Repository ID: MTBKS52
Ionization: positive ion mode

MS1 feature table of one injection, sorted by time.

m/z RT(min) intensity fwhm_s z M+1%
573.527 15.80 1.9e1 5 - -
509.279 15.80 1.2e1 5 - -
638.671 15.80 4.4e1 7 - -
688.671 15.80 3.4e1 9 - -
577.544 15.80 3.2e1 4 - -
509.493 15.80 2.5e1 4 - -
665.676 15.80 2.4e1 5 - -
102.127 15.80 2.2e1 4 - -
629.581 15.80 2.1e1 4 - -
659.626 15.80 2.1e1 3 - -
615.570 15.80 2.0e1 6 - -
626.652 15.80 2.0e1 4 - -
744.738 15.80 1.6e1 9 - -
100.960 15.80 1.0e1 3 - -
564.545 15.81 5.8e1 5 - -
644.607 15.81 3.4e1 2 - -
526.539 15.81 3.3e1 2 - -
623.637 15.81 2.8e1 5 - -
532.487 15.81 1.9e1 5 - -
568.583 15.82 5.8e1 4 - -
632.615 15.82 5.3e1 7 - -
536.525 15.82 4.8e1 16 - -
646.626 15.82 4.6e1 13 - -
610.635 15.82 3.8e1 5 - -
250.185 15.82 1.1e1 5 - -
650.653 15.83 4.7e1 4 - -
512.520 15.83 3.7e1 8 - -
639.667 15.83 2.4e1 6 - -
584.520 15.83 1.7e1 3 - -
928.271 15.83 1.3e1 6 - -
554.573 15.84 5.8e1 4 - -
634.635 15.84 5.2e1 8 - -
602.566 15.84 4.1e1 5 - -
690.682 15.84 3.2e1 3 - -
543.201 15.84 1.0e1 4 - -
140.996 15.85 4.1e1 10 - -
511.521 15.85 1.5e1 4 - -
526.530 15.85 5.4e1 5 - -
622.621 15.85 5.3e1 5 - -
598.611 15.85 3.3e1 5 - -
546.504 15.85 2.5e1 4 - -
547.509 15.85 1.9e1 4 - -
500.522 15.85 1.8e1 10 - -
391.284 15.85 1.7e1 8 - -
601.553 15.86 2.7e1 4 - -
569.582 15.86 2.2e1 8 - -
517.455 15.86 1.5e1 7 - -
519.481 15.86 1.4e1 4 - -
716.208 15.86 1.3e1 12 - -
486.511 15.86 1.1e1 4 - -
565.553 15.87 4.4e1 7 - -
556.580 15.87 2.9e1 11 - -
561.518 15.87 2.7e1 6 - -
535.504 15.87 2.3e1 8 - -
466.436 15.87 1.8e1 4 - -
644.612 15.88 4.1e1 7 - -
581.586 15.88 3.6e1 7 - -
572.536 15.88 3.0e1 4 - -
600.556 15.88 2.6e1 6 - -
663.651 15.88 2.2e1 2 - -
677.668 15.89 2.7e1 7 - -
546.495 15.89 2.5e1 3 - -
659.632 15.89 2.5e1 7 - -
684.649 15.89 2.4e1 3 - -
599.512 15.89 2.1e1 6 - -
492.463 15.89 1.4e1 4 - -
100.961 15.89 1.2e1 7 - -
540.554 15.90 4.8e1 14 1 40
406.340 15.90 4.1e1 5 - -
579.562 15.90 3.8e1 4 - -
658.633 15.90 3.5e1 8 - -
672.654 15.90 3.1e1 12 - -
523.505 15.90 2.5e1 9 - -
538.536 15.91 5.9e1 14 - -
141.984 15.91 4.5e1 7 - -
646.636 15.91 4.4e1 6 - -
563.530 15.91 3.4e1 4 - -
145.959 15.91 2.9e1 9 - -
669.612 15.91 2.1e1 4 - -
138.981 15.91 1.7e1 8 - -
170.097 15.91 1.5e1 7 - -
114.017 15.91 1.2e1 5 - -
728.702 15.91 1.0e1 5 - -
568.583 15.91 6.1e1 17 - -
567.577 15.91 3.5e1 4 - -
635.629 15.91 3.0e1 3 - -
633.625 15.91 3.0e1 5 - -
649.647 15.91 2.5e1 4 - -
494.477 15.91 2.4e1 4 - -
700.678 15.91 2.3e1 5 - -
101.012 15.91 1.8e1 20 - -
112.087 15.91 1.6e1 6 - -
667.597 15.91 1.2e1 3 - -
545.497 15.91 1.0e1 6 - -
652.672 15.92 4.0e1 8 - -
603.555 15.92 3.0e1 4 - -
626.558 15.92 2.6e1 3 - -
586.536 15.92 2.4e1 4 - -
627.582 15.92 1.5e1 5 - -
147.947 15.92 9.1e0 7 - -
